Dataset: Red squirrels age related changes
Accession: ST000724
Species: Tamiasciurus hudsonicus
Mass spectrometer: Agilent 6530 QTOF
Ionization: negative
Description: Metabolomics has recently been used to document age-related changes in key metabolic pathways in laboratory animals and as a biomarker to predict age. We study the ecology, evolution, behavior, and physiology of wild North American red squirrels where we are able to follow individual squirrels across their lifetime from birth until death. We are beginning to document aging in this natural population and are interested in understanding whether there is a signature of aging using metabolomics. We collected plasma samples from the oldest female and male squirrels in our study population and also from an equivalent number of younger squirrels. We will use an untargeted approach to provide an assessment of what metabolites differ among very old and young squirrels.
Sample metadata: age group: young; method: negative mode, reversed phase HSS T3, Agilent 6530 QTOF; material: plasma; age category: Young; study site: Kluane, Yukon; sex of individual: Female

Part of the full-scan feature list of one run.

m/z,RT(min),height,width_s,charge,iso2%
195.810,4.06,1.5e3,10,-,-
374.958,4.07,2.7e3,12,1,36
157.051,4.07,2.6e3,3,-,-
369.014,4.08,3.2e3,12,-,-
412.925,4.08,1.2e3,6,-,-
413.921,4.09,1.4e3,6,-,-
343.020,4.10,5.8e3,13,-,-
321.038,4.10,4.7e3,10,1,40
375.031,4.10,4.1e3,12,-,-
445.903,4.10,3.6e3,5,1,92
615.095,4.10,3.1e3,6,1,18
609.080,4.10,3.0e3,7,1,-
624.047,4.10,2.3e3,5,-,-
651.071,4.10,1.5e3,12,1,46
449.898,4.10,1.3e3,6,-,-
901.162,4.10,5.6e3,4,1,18
175.023,4.10,2.8e3,11,-,-
109.029,4.10,2.0e3,5,-,-
625.051,4.10,1.9e3,4,1,-
384.986,4.10,1.8e3,6,1,-
383.030,4.10,1.7e3,12,-,-
197.807,4.10,1.5e3,11,-,-
917.130,4.10,1.2e3,5,1,-
345.018,4.11,2.1e3,14,-,-
923.142,4.11,1.5e3,10,1,-
449.902,4.11,1.3e3,4,-,-
151.041,4.14,1.5e3,9,-,-
137.024,4.15,6.3e3,5,-,-
164.835,4.15,2.6e3,8,-,-
224.055,4.17,2.0e3,4,-,-
335.134,4.18,2.0e3,11,1,-
197.023,4.18,1.3e3,14,-,-
258.042,4.19,1.9e3,5,-,-
270.007,4.23,2.5e3,16,-,-
161.045,4.24,2.4e3,40,-,-
164.928,4.24,1.3e3,9,-,-
173.081,4.25,4.0e3,12,1,-
131.071,4.29,3.3e3,5,-,-
180.972,4.29,1.6e3,22,-,-
222.076,4.33,4.9e3,6,1,-
405.041,4.35,1.5e3,9,-,-
539.141,4.35,3.7e3,4,1,-
305.043,4.35,2.3e3,8,1,-
561.122,4.35,1.7e3,5,1,-
327.025,4.36,3.9e3,10,1,37
175.022,4.36,2.2e3,12,-,-
158.082,4.40,4.4e3,9,-,-
190.051,4.40,1.1e3,5,-,-
313.096,4.41,1.4e3,5,-,-
102.956,4.41,1.2e3,17,-,-
207.050,4.42,1.8e3,62,-,-
275.079,4.42,1.7e3,6,-,-
256.929,4.45,1.7e3,5,-,-
291.894,4.45,1.2e3,8,-,-
281.100,4.46,5.9e3,7,-,-
259.012,4.46,2.7e3,9,-,-
127.040,4.46,1.7e3,9,-,-
254.928,4.47,2.3e3,8,-,-
85.066,4.47,1.3e3,6,-,-
189.011,4.48,2.0e3,11,-,-
187.014,4.49,5.9e3,10,-,-
145.043,4.49,2.1e3,5,-,-
289.896,4.49,1.2e3,8,-,-
256.935,4.50,1.3e3,6,-,-
131.061,4.50,2.7e3,8,-,-
198.047,4.50,1.3e3,9,-,-
393.130,4.53,5.9e3,5,1,-
265.030,4.54,1.6e3,11,-,-
332.058,4.57,1.3e3,4,-,-
205.839,4.59,1.9e3,40,-,-
207.836,4.60,1.6e3,47,-,-
297.058,4.61,2.4e3,11,-,-
161.045,4.62,2.2e3,517,-,-
102.956,4.64,1.3e3,18,-,-
300.018,4.67,2.7e3,14,-,-
164.928,4.67,1.4e3,31,-,-
259.129,4.70,5.8e3,6,-,-
215.032,4.70,2.3e3,17,-,-
145.050,4.70,1.2e3,6,-,-
242.996,4.71,5.7e3,14,1,-
412.089,4.71,4.8e3,7,1,-
131.071,4.72,1.2e3,6,-,-
234.080,4.73,2.1e3,6,-,-
243.083,4.76,2.7e3,7,-,-
182.046,4.76,1.4e3,6,-,-
138.055,4.77,2.4e3,6,-,-
180.973,4.79,1.6e3,22,-,-
249.089,4.80,1.5e3,7,-,-
151.039,4.84,2.6e3,6,1,-
158.082,4.85,2.0e3,6,-,-
254.928,4.86,2.5e3,5,1,66
265.031,4.86,1.9e3,3,-,-
349.089,4.86,1.4e3,5,-,-
187.014,4.87,5.7e3,12,1,34
259.014,4.88,2.0e3,12,-,-
164.836,4.89,2.6e3,12,-,-
289.897,4.90,2.8e3,8,-,-
291.895,4.90,2.6e3,7,-,-
309.116,4.90,1.3e3,11,-,-
134.061,4.91,4.3e3,6,-,-
398.903,4.91,1.5e3,5,-,-
531.136,4.91,1.2e3,6,-,-
349.910,4.91,1.2e3,9,-,-
236.009,4.92,7.1e3,7,-,-
338.893,4.92,4.9e3,5,1,101
257.819,4.92,4.0e3,9,1,35
197.807,4.92,1.8e3,5,-,-
557.260,4.92,1.5e3,6,1,-
398.083,4.92,1.5e3,8,-,-
195.811,4.92,1.4e3,5,-,-
305.921,4.92,1.3e3,7,-,-
400.902,4.92,1.2e3,5,-,-
308.113,4.93,4.8e3,6,-,-
216.025,4.93,2.8e3,5,-,-
342.886,4.93,1.8e3,5,-,-
147.066,4.93,1.2e3,6,-,-
255.822,4.94,3.9e3,11,-,-
238.008,4.94,2.6e3,7,-,-
165.022,4.94,1.7e3,8,-,-
308.009,4.94,1.6e3,7,-,-
314.025,4.94,1.4e3,7,-,-
398.087,4.94,1.3e3,4,-,-
162.839,4.95,7.2e3,12,-,-
303.923,4.95,2.1e3,7,-,-
167.034,4.97,1.7e3,5,-,-
265.034,4.97,1.4e3,8,-,-
268.083,5.00,2.4e3,5,1,-
145.051,5.00,1.3e3,6,-,-
238.071,5.01,2.9e3,7,-,-
205.839,5.01,2.0e3,37,-,-
151.040,5.07,2.0e3,4,-,-
188.034,5.07,1.5e3,10,-,-
121.030,5.08,1.4e3,6,-,-
164.928,5.14,1.7e3,30,-,-
177.058,5.15,1.3e3,6,-,-
293.115,5.17,2.3e3,5,-,-
205.011,5.18,1.6e3,6,-,-
222.077,5.19,1.6e3,7,-,-
197.027,5.20,1.4e3,6,-,-
203.034,5.20,1.2e3,12,-,-
315.120,5.21,3.3e3,6,-,-
207.051,5.21,1.7e3,45,-,-
317.119,5.21,1.3e3,6,-,-
325.150,5.22,5.3e3,5,1,-
315.123,5.22,3.1e3,5,-,-
769.230,5.24,1.2e3,4,-,-
815.239,5.25,1.3e3,8,1,-
257.071,5.27,1.8e3,5,-,-
252.088,5.31,3.5e3,7,-,-
263.105,5.34,1.9e3,6,-,-
190.051,5.34,1.6e3,5,-,-
259.109,5.35,1.5e3,5,-,-
197.025,5.35,1.5e3,10,-,-
261.102,5.36,4.9e3,6,-,-
410.073,5.38,1.4e3,7,-,-
89.025,5.44,1.7e3,20,-,-
262.910,5.45,3.7e3,6,-,-
222.015,5.45,1.8e3,11,-,-
207.051,5.45,1.7e3,101,-,-
199.019,5.45,1.3e3,6,-,-
299.083,5.45,1.2e3,5,-,-
365.052,5.45,1.2e3,4,-,-
119.036,5.46,5.1e3,44,-,-
266.995,5.46,3.5e3,6,-,-
273.012,5.46,2.5e3,5,-,-
264.908,5.46,2.3e3,7,-,-
263.901,5.46,2.0e3,6,-,-
249.052,5.46,1.3e3,6,-,-
262.980,5.46,1.2e3,5,-,-
197.008,5.47,3.4e3,4,-,-
131.071,5.47,3.2e3,5,-,-
359.035,5.47,2.8e3,4,-,-
256.966,5.47,1.5e3,5,-,-
225.012,5.47,1.3e3,4,-,-
261.903,5.48,2.5e3,7,-,-
163.040,5.50,1.9e3,11,-,-
220.061,5.58,2.0e3,6,1,-
363.144,5.63,1.9e3,5,-,-
341.087,5.64,5.1e3,8,1,-
199.058,5.65,7.5e3,6,1,-
189.029,5.65,4.0e3,5,-,-
59.015,5.65,3.9e3,5,-,-
467.134,5.65,2.0e3,4,-,-
274.038,5.65,1.6e3,6,-,-
191.027,5.65,1.3e3,6,-,-
753.238,5.65,1.3e3,7,1,-
285.132,5.65,1.2e3,4,-,-
467.131,5.66,1.6e3,6,1,56
431.155,5.66,1.5e3,5,-,-
799.243,5.66,1.2e3,5,1,-
159.066,5.67,2.6e3,7,-,-
261.030,5.67,1.2e3,5,-,-
197.023,5.68,1.5e3,29,-,-
384.192,5.70,1.3e3,4,-,-
336.071,5.72,1.3e3,6,-,-
74.025,5.75,2.1e3,5,-,-
336.068,5.75,1.5e3,5,-,-
260.054,5.75,6.5e3,5,-,-
257.819,5.75,2.3e3,19,-,-
357.036,5.76,1.2e3,6,-,-
